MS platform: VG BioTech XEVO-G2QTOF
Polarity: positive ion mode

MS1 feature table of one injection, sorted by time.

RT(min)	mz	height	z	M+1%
5.59	158.003	3.7e2	-	-
5.59	207.064	3.0e2	-	-
5.60	199.985	3.5e2	-	-
5.60	113.964	3.1e2	-	-
5.60	171.993	2.8e2	-	-
5.61	141.959	4.6e2	-	-
5.61	110.521	3.1e2	-	-
5.62	169.977	3.7e2	-	-
5.62	184.984	2.9e2	-	-
5.62	109.022	2.6e2	-	-
5.62	130.008	3.5e2	-	-
5.62	154.991	3.2e2	-	-
5.62	171.996	4.2e2	1	20
5.63	112.020	3.5e2	-	-
5.63	159.965	2.9e2	-	-
5.63	154.988	3.1e2	-	-
5.63	158.004	4.7e2	-	-
5.63	171.149	3.1e2	-	-
5.63	141.956	2.9e2	-	-
5.64	146.061	3.2e2	-	-
5.64	141.960	3.8e2	-	-
5.65	199.984	2.8e2	-	-
5.65	146.065	3.4e2	-	-
5.65	171.148	2.8e2	-	-
5.66	169.980	3.5e2	-	-
5.66	191.142	3.6e2	-	-
5.66	171.995	3.8e2	-	-
5.67	179.108	3.1e2	-	-
5.67	169.976	3.1e2	-	-
5.67	199.988	3.5e2	-	-
5.67	179.105	3.2e2	-	-
5.68	199.993	2.7e2	-	-
5.68	199.984	3.1e2	-	-
5.68	159.961	3.1e2	-	-
5.68	171.990	2.7e2	-	-
5.69	171.147	3.1e2	-	-
5.70	663.259	4.1e2	1	55
5.70	176.973	2.8e2	-	-
5.70	159.964	3.3e2	-	-
5.71	158.002	4.8e2	-	-
5.71	169.975	2.9e2	-	-
5.71	199.991	3.8e2	-	-
5.72	141.958	4.6e2	-	-
5.72	128.949	4.0e2	-	-
5.73	182.984	5.0e2	-	-
5.73	113.964	3.4e2	-	-
5.73	156.966	3.3e2	-	-
5.73	184.986	2.6e2	-	-
5.74	169.978	3.7e2	-	-
5.75	141.960	4.1e2	-	-
5.75	137.988	2.7e2	-	-
5.76	158.003	3.8e2	-	-
5.76	130.964	4.5e2	-	-
5.77	199.988	4.8e2	-	-
5.77	181.122	3.8e2	-	-
5.77	171.993	4.0e2	-	-
5.77	113.964	3.8e2	-	-
5.78	141.959	4.4e2	-	-
5.78	113.962	2.7e2	-	-
5.79	184.983	3.2e2	-	-
5.80	171.151	2.8e2	-	-
5.80	159.966	3.0e2	-	-
5.81	158.001	3.0e2	-	-
5.82	199.988	4.0e2	-	-
5.83	141.957	3.7e2	-	-
5.83	111.521	3.2e2	-	-
5.83	154.988	4.2e2	-	-
5.83	158.007	2.9e2	-	-
5.83	112.518	2.8e2	-	-
5.83	199.985	3.8e2	-	-
5.83	158.003	3.6e2	-	-
5.83	159.963	3.0e2	-	-
5.85	171.993	3.6e2	-	-
5.85	128.950	4.2e2	-	-
5.85	169.977	3.4e2	-	-
5.85	176.971	2.8e2	-	-
5.86	158.004	3.5e2	-	-
5.86	130.008	2.6e2	-	-
5.87	154.990	4.2e2	-	-
5.88	141.959	4.9e2	-	-
5.88	182.982	4.4e2	-	-
5.88	171.988	2.9e2	-	-
5.88	199.985	3.8e2	-	-
5.88	182.989	3.4e2	-	-
5.88	199.989	3.9e2	-	-
5.88	113.963	3.2e2	-	-
5.89	169.979	2.8e2	-	-
5.89	111.521	2.7e2	-	-
5.90	171.150	3.2e2	-	-
5.91	207.065	2.8e2	-	-
5.92	199.988	4.0e2	-	-
5.92	156.966	3.3e2	-	-
5.94	171.994	4.1e2	-	-
5.94	130.008	2.7e2	-	-
5.94	130.963	6.2e2	-	-
5.94	159.965	2.9e2	-	-
5.95	141.958	4.1e2	-	-
5.95	199.986	3.6e2	-	-
5.96	169.977	3.4e2	-	-
5.96	110.521	4.2e2	-	-
